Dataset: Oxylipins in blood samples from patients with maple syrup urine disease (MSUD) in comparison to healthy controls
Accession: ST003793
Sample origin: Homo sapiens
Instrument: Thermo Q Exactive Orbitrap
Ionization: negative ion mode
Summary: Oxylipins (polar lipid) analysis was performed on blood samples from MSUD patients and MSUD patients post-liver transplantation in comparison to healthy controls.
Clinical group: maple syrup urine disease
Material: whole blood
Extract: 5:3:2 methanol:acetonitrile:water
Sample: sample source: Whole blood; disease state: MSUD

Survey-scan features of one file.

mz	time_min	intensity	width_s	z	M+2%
483.273	5.16	1.0e5	3	1	-
459.252	5.16	9.1e4	4	1	-
494.325	5.16	4.9e4	2	-	-
622.335	5.17	1.5e5	4	1	-
706.431	5.17	1.1e5	4	1	-
546.320	5.17	5.4e4	4	-	-
544.318	5.17	4.6e4	3	-	-
552.332	5.17	4.2e4	4	-	-
534.320	5.18	2.7e5	5	1	-
480.273	5.18	1.9e5	3	1	-
604.363	5.18	1.7e5	5	1	-
618.342	5.18	1.0e5	4	1	-
355.286	5.18	8.8e4	3	-	-
523.268	5.18	3.9e4	3	-	-
409.236	5.18	1.6e5	3	1	-
535.401	5.18	1.1e5	4	1	-
489.359	5.18	1.0e5	6	1	-
550.352	5.18	1.0e5	3	1	-
712.442	5.18	7.6e4	5	1	-
578.311	5.18	5.1e4	5	-	-
504.310	5.19	3.2e5	3	1	-
762.418	5.19	1.3e5	4	1	-
437.327	5.19	1.2e5	3	1	-
342.265	5.19	6.2e4	3	-	-
684.402	5.19	5.5e4	4	1	55
494.289	5.20	4.1e4	3	-	-
536.209	5.20	4.7e4	3	-	-
550.264	5.20	4.1e4	2	-	-
572.259	5.21	1.6e5	3	1	-
754.488	5.21	9.2e4	4	1	-
494.242	5.21	5.8e4	3	-	-
566.241	5.21	5.3e4	2	-	-
776.494	5.21	5.1e4	3	-	-
325.275	5.21	4.0e4	7	-	-
620.356	5.22	2.3e5	4	1	-
492.345	5.22	8.0e4	3	-	-
628.363	5.22	5.9e4	5	1	-
542.338	5.22	5.4e4	3	-	-
429.301	5.22	5.0e4	3	-	-
645.389	5.22	4.3e4	3	-	-
548.336	5.22	4.2e4	9	-	-
388.253	5.22	4.1e4	3	-	-
283.228	5.22	3.8e4	7	-	-
347.226	5.22	3.9e4	4	-	-
572.337	5.23	6.6e4	5	-	-
515.374	5.24	7.6e4	4	1	-
601.363	5.24	6.5e4	3	-	-
451.344	5.24	5.8e4	9	-	-
409.259	5.24	1.2e5	3	1	-
417.301	5.24	8.8e4	4	1	-
345.280	5.24	5.5e4	7	-	-
415.198	5.24	4.2e4	3	-	-
369.205	5.25	3.8e5	3	1	-
557.336	5.25	1.1e5	3	-	-
449.327	5.25	1.0e5	4	1	-
399.275	5.25	8.1e4	4	1	-
437.193	5.25	6.4e4	2	-	-
580.362	5.25	5.5e4	7	-	-
618.378	5.25	1.2e5	4	1	-
523.364	5.25	4.1e4	4	-	-
466.294	5.26	3.2e5	3	1	-
513.310	5.26	2.1e5	3	1	-
509.289	5.26	2.1e5	3	1	-
548.300	5.26	1.1e5	4	1	-
722.426	5.26	5.1e4	5	1	-
469.284	5.27	4.1e5	3	1	-
239.060	5.27	2.1e5	3	-	-
506.288	5.27	1.9e5	4	1	-
384.258	5.27	1.3e5	4	-	-
313.079	5.27	8.0e4	4	-	-
581.141	5.27	6.5e4	2	1	-
692.415	5.27	4.6e4	3	-	-
561.339	5.27	4.6e4	8	-	-
367.231	5.27	4.1e4	9	-	-
720.446	5.27	1.2e5	4	1	-
223.028	5.27	1.0e5	4	-	-
752.399	5.27	8.0e4	4	1	-
720.898	5.27	6.8e4	15	2	-
732.446	5.27	4.2e4	4	-	-
530.287	5.28	3.9e5	3	1	-
393.302	5.28	9.7e4	5	1	-
477.224	5.28	8.8e4	2	1	-
598.272	5.28	6.6e4	3	-	-
722.461	5.28	4.8e4	4	-	-
239.202	5.28	4.1e4	9	-	-
624.389	5.29	5.1e4	5	-	-
562.352	5.29	4.3e5	4	1	7
297.244	5.29	3.2e5	4	1	-
525.380	5.29	2.6e5	6	1	-
632.394	5.29	1.8e5	8	-	-
299.259	5.29	1.4e5	4	1	-
507.273	5.29	9.7e4	4	1	-
674.366	5.29	7.7e4	4	1	-
666.436	5.29	5.7e4	4	-	-
408.289	5.29	5.3e4	3	-	-
630.340	5.29	3.9e4	5	-	-
323.223	5.30	5.5e4	3	-	-
345.205	5.31	2.1e5	5	1	-
413.192	5.31	5.3e4	3	-	-
391.198	5.31	3.9e4	3	-	-
385.260	5.31	2.2e5	3	1	-
532.303	5.31	4.1e4	3	-	-
558.334	5.32	3.8e5	2	1	38
508.341	5.32	2.6e5	2	1	-
704.338	5.32	1.5e5	3	1	-
650.368	5.32	1.1e5	5	1	-
510.284	5.32	1.1e5	2	1	-
477.323	5.32	1.1e5	2	1	-
381.338	5.32	9.9e4	3	1	-
620.329	5.32	9.2e4	2	1	-
344.281	5.32	6.4e4	3	-	-
633.397	5.32	6.2e4	8	-	-
285.207	5.32	6.0e4	4	-	-
640.293	5.32	5.5e4	2	-	-
750.385	5.32	5.4e4	10	-	-
630.378	5.32	5.4e4	11	-	-
682.342	5.32	5.0e4	3	1	-
312.255	5.32	4.9e4	2	-	-
626.321	5.32	4.5e4	2	-	-
730.431	5.32	4.4e4	4	-	-
642.379	5.32	4.2e4	3	-	-
738.384	5.32	3.9e4	6	-	-
578.383	5.33	6.7e4	3	1	-
634.373	5.33	6.4e4	3	-	-
586.352	5.33	5.6e4	4	-	-
717.520	5.33	1.4e5	3	1	-
530.326	5.33	1.3e5	3	1	-
736.370	5.33	4.5e4	4	-	-
415.264	5.34	3.3e5	3	1	-
636.389	5.34	1.3e5	4	1	-
602.347	5.36	4.9e4	6	-	-
391.286	5.36	2.0e5	3	1	-
485.267	5.36	5.5e4	4	-	-
622.373	5.36	4.5e4	4	-	-
478.294	5.37	2.7e5	3	1	-
588.368	5.37	1.5e5	5	1	-
696.374	5.37	1.3e5	3	1	-
450.300	5.37	1.0e5	4	-	-
431.317	5.37	7.9e4	6	1	-
594.378	5.37	6.8e4	3	1	-
176.912	5.37	6.7e4	120	-	-
724.405	5.37	5.1e4	3	-	-
564.369	5.37	5.0e4	4	-	-
598.291	5.37	4.8e4	7	2	-
652.383	5.37	4.7e4	10	-	-
471.381	5.37	4.3e4	3	-	-
158.977	5.39	2.7e5	5	-	-
339.215	5.39	8.0e4	3	-	-
313.239	5.39	9.2e4	5	-	-
265.217	5.39	7.5e4	3	-	-
620.358	5.39	5.7e4	4	-	-
682.358	5.39	5.5e4	3	-	-
488.315	5.40	1.8e5	3	1	-
443.317	5.40	9.4e4	4	1	-
790.525	5.40	8.2e4	6	-	-
535.305	5.40	7.5e4	4	-	-
483.369	5.40	4.0e4	4	-	-
732.374	5.40	3.9e4	8	-	-
590.383	5.41	1.1e5	3	1	-
642.379	5.41	6.3e4	3	-	-
363.177	5.41	3.9e4	2	-	-
666.399	5.41	2.5e5	5	1	-
548.297	5.41	1.6e5	3	1	-
604.363	5.41	1.3e5	4	1	-
360.193	5.41	1.2e5	3	-	-
746.389	5.41	5.9e4	4	-	-
357.160	5.41	4.1e4	3	-	-
295.189	5.42	2.9e5	3	1	-
694.358	5.42	2.5e5	3	1	-
594.342	5.42	2.0e5	3	1	-
764.508	5.42	1.4e5	5	1	-
579.330	5.42	7.6e4	3	1	-
554.337	5.42	4.4e4	3	-	-
597.283	5.42	4.2e4	5	2	-
676.382	5.42	3.9e4	5	-	-
704.337	5.42	3.2e5	4	-	-
750.566	5.42	2.9e5	2	1	14
620.329	5.42	2.5e5	4	-	-
283.264	5.42	1.9e5	4	1	-
369.301	5.42	1.6e5	2	1	-
640.292	5.42	1.5e5	3	1	-
680.342	5.42	9.0e4	4	-	-
273.207	5.42	8.5e4	3	-	-
698.321	5.42	6.7e4	3	1	-
285.244	5.42	5.1e4	4	-	-
644.394	5.42	5.0e4	10	-	-
509.761	5.42	4.6e4	3	-	-
411.348	5.42	4.3e4	3	-	-
688.318	5.42	4.1e4	3	-	-
678.363	5.43	3.2e5	3	1	-
682.340	5.43	1.2e5	3	1	20
142.092	5.43	8.5e4	3	-	-
772.324	5.43	6.2e4	4	1	-
733.515	5.43	5.7e4	5	1	-
299.026	5.43	4.9e4	3	-	-
315.233	5.44	6.2e4	2	-	-
441.279	5.44	1.6e5	3	1	-
612.390	5.44	9.1e4	3	1	-
621.330	5.44	7.1e4	4	-	-
652.323	5.44	6.3e4	3	-	-
585.351	5.44	5.2e4	3	-	-
602.383	5.44	4.4e4	4	-	-
353.216	5.45	2.7e5	6	1	-
363.221	5.45	1.2e5	3	1	-
511.400	5.45	1.1e5	3	1	-
705.341	5.45	1.0e5	4	-	-
626.321	5.45	9.4e4	4	-	-
678.436	5.45	6.2e4	3	1	-
656.395	5.45	4.6e4	3	-	-
664.347	5.46	2.0e5	4	1	-
108.995	5.46	6.3e4	3	-	-
722.460	5.46	6.1e4	5	1	-
736.424	5.46	3.8e4	2	-	-
433.332	5.46	1.2e5	3	1	-
395.220	5.47	3.4e5	3	1	-
706.394	5.47	2.3e5	3	1	-
435.275	5.47	1.2e5	3	-	-
753.383	5.47	1.0e5	3	1	-
722.389	5.47	1.0e5	4	1	-
622.373	5.47	9.1e4	3	1	-
522.320	5.47	7.8e4	2	-	-
720.374	5.47	7.8e4	5	-	-
283.243	5.47	7.6e4	2	-	-
419.317	5.47	7.5e4	15	1	-
453.359	5.47	7.5e4	5	1	-
463.208	5.47	6.4e4	2	-	-
342.247	5.47	5.5e4	5	-	-
473.201	5.47	5.4e4	6	2	-
506.326	5.47	5.1e4	3	-	-
636.389	5.47	4.5e4	7	-	-
791.527	5.47	4.0e4	9	-	-
668.394	5.47	4.0e4	3	-	-
107.033	5.47	4.0e4	114	-	-
589.285	5.47	3.9e4	17	-	-
450.299	5.48	4.1e5	2	1	-
377.273	5.48	3.7e5	53	-	-
525.380	5.48	2.4e5	2	1	-
546.282	5.48	2.1e5	3	1	-
463.343	5.48	1.8e5	3	1	-
431.227	5.48	8.2e4	10	-	-
381.247	5.48	4.7e4	9	-	-
439.343	5.48	4.6e4	10	-	-
614.268	5.48	4.6e4	2	-	-
172.889	5.48	4.3e4	169	-	-
662.366	5.48	4.1e4	3	-	-
517.390	5.49	1.8e5	3	1	-
704.379	5.49	1.5e5	3	1	-
556.341	5.49	5.6e4	2	-	-
716.379	5.49	5.4e4	3	-	-
710.462	5.49	5.3e4	3	-	-
451.343	5.49	4.1e4	3	-	-
774.420	5.49	3.9e4	5	-	-
634.373	5.49	2.5e5	3	1	-
660.314	5.49	1.0e5	3	1	-
596.357	5.49	5.8e4	5	-	-
321.203	5.50	9.1e4	3	-	-
389.192	5.50	4.5e4	2	-	-
578.347	5.51	4.1e5	5	1	7
692.451	5.51	2.7e5	3	1	-
299.223	5.51	1.1e5	3	-	-
549.320	5.51	1.0e5	3	1	-
652.347	5.51	8.3e4	5	1	-
618.378	5.51	8.2e4	4	-	-
485.385	5.51	6.2e4	3	-	-
659.405	5.51	4.4e4	3	-	-
646.334	5.51	3.9e4	6	-	-
624.316	5.51	4.0e5	3	1	-
295.228	5.51	1.9e5	4	1	-
694.431	5.51	1.2e5	5	1	-
750.437	5.51	1.0e5	3	1	-
604.362	5.51	1.0e5	4	1	-
710.389	5.51	6.6e4	4	1	-
690.364	5.51	5.2e4	4	-	-
614.383	5.51	4.3e4	5	-	-
599.320	5.52	3.1e5	3	1	-
616.285	5.52	1.3e5	3	1	-
580.235	5.52	6.2e4	3	-	-
708.409	5.52	5.1e4	5	-	-
713.352	5.53	1.5e5	3	1	-
457.317	5.53	1.1e5	3	1	-
615.379	5.53	5.9e4	3	-	-
578.285	5.53	5.4e4	3	-	-
538.269	5.53	6.1e4	3	-	-
250.145	5.53	4.0e4	4	-	-
407.317	5.53	4.0e4	6	-	-
610.337	5.54	9.8e4	3	-	-
571.352	5.54	9.7e4	3	1	-
200.858	5.54	8.7e4	12	-	-
646.409	5.54	4.6e4	4	-	-
596.321	5.54	3.8e4	2	-	-
666.363	5.55	4.1e5	3	1	-
375.275	5.55	5.7e4	4	-	-
662.404	5.55	3.9e4	15	-	-
393.241	5.55	8.6e4	4	-	-
439.274	5.57	4.4e5	3	1	-
506.325	5.57	3.8e5	3	1	-
483.300	5.57	3.1e5	3	1	-
527.326	5.57	1.5e5	3	1	-
489.278	5.57	1.5e5	4	1	-
439.208	5.57	8.8e4	2	-	-
638.368	5.57	8.2e4	3	1	-
734.389	5.57	5.8e4	6	-	-
644.394	5.57	5.1e4	4	-	-
433.191	5.57	4.8e4	3	-	-
339.210	5.57	4.8e4	3	-	-
349.239	5.58	1.1e5	3	1	-
607.475	5.58	8.8e4	2	1	24
399.327	5.58	4.7e4	3	-	-
573.452	5.58	3.0e5	3	1	11
708.446	5.58	2.2e5	4	1	-
668.378	5.58	2.1e5	4	1	-
626.331	5.58	1.6e5	4	1	-
644.318	5.58	9.2e4	4	1	-
395.258	5.58	8.3e4	3	-	-
681.297	5.58	5.7e4	3	-	-
656.341	5.58	5.4e4	12	-	-
660.389	5.58	4.8e4	4	-	-
559.398	5.58	4.6e4	2	-	-
259.243	5.58	4.5e4	2	-	-
630.303	5.58	4.3e4	3	-	-
479.339	5.58	4.1e4	4	-	-
660.353	5.58	3.9e4	4	-	-
650.404	5.59	8.4e4	3	1	-
680.378	5.60	2.1e5	3	1	-
242.220	5.60	1.0e5	3	-	-
437.267	5.60	3.4e5	3	1	-
606.378	5.60	2.2e5	5	1	-
648.352	5.60	2.1e5	3	1	-
152.995	5.60	1.2e5	3	-	-
620.357	5.60	1.1e5	4	1	-
718.394	5.60	1.1e5	4	1	-
131.076	5.60	7.3e4	3	-	-
592.289	5.60	7.2e4	3	1	-
624.225	5.60	6.8e4	4	1	-
626.383	5.60	5.7e4	2	-	-
614.268	5.60	5.5e4	3	-	-
589.447	5.60	5.4e4	8	-	-
761.545	5.60	5.0e4	4	-	-
562.256	5.60	4.5e4	3	-	-
582.260	5.60	3.9e4	2	-	-
591.463	5.61	4.1e5	5	1	-
563.335	5.61	3.0e5	3	1	-
747.530	5.61	2.4e5	4	1	11
788.508	5.61	1.5e5	7	1	-
582.294	5.61	5.1e4	6	2	-
630.415	5.61	4.1e4	3	-	-
538.315	5.61	2.1e5	3	1	-
401.291	5.61	1.1e5	3	1	-
379.269	5.61	6.1e4	55	-	-
630.377	5.61	4.4e4	5	-	-
654.362	5.61	4.1e4	4	-	-
636.352	5.62	2.8e5	4	1	-
552.367	5.63	9.2e4	3	1	-
635.526	5.63	4.3e4	1	-	-
347.220	5.63	3.7e5	2	1	-
786.493	5.63	2.6e5	9	1	-
136.890	5.63	2.3e5	4	-	-
674.367	5.63	1.2e5	4	1	-
177.859	5.63	1.1e5	11	-	-
212.849	5.63	9.9e4	8	-	-
176.858	5.63	9.3e4	8	-	-
118.898	5.63	7.7e4	3	-	-
182.861	5.63	7.2e4	8	-	-
746.425	5.63	6.7e4	3	1	-
640.398	5.63	6.3e4	2	-	-
214.851	5.63	5.8e4	4	-	-
209.849	5.63	5.7e4	10	-	-
210.848	5.63	5.6e4	10	-	-
206.850	5.63	5.5e4	8	-	-
197.807	5.63	5.4e4	3	-	-
208.848	5.63	4.7e4	8	-	-
690.362	5.63	4.2e4	3	-	-
650.332	5.64	2.0e5	3	1	-
180.859	5.64	1.5e5	9	-	-
479.283	5.64	1.1e5	2	1	-
465.359	5.64	1.1e5	4	1	-
174.860	5.64	1.1e5	8	-	-
757.414	5.64	1.0e5	3	1	-
178.858	5.64	1.0e5	10	-	-
383.317	5.64	8.3e4	2	-	-
634.336	5.64	8.3e4	3	1	-
280.220	5.64	7.8e4	2	-	-
611.509	5.64	7.0e4	3	1	-
581.456	5.64	6.9e4	2	3	-
662.368	5.64	6.6e4	3	1	-
437.290	5.64	6.6e4	2	-	-
379.158	5.64	5.9e4	2	-	-
182.856	5.64	5.7e4	7	-	-
135.893	5.64	5.4e4	6	-	-
744.410	5.64	5.4e4	4	1	-
179.859	5.64	5.1e4	8	-	-
457.113	5.64	5.1e4	2	-	-
411.148	5.64	4.3e4	2	-	-
150.888	5.64	4.0e4	8	-	-
180.855	5.64	3.9e4	8	-	-
576.367	5.64	3.9e4	4	-	-
694.394	5.64	1.9e5	3	1	22
678.363	5.64	1.5e5	2	1	-
285.244	5.64	1.4e5	2	-	-
550.315	5.64	1.3e5	3	1	-
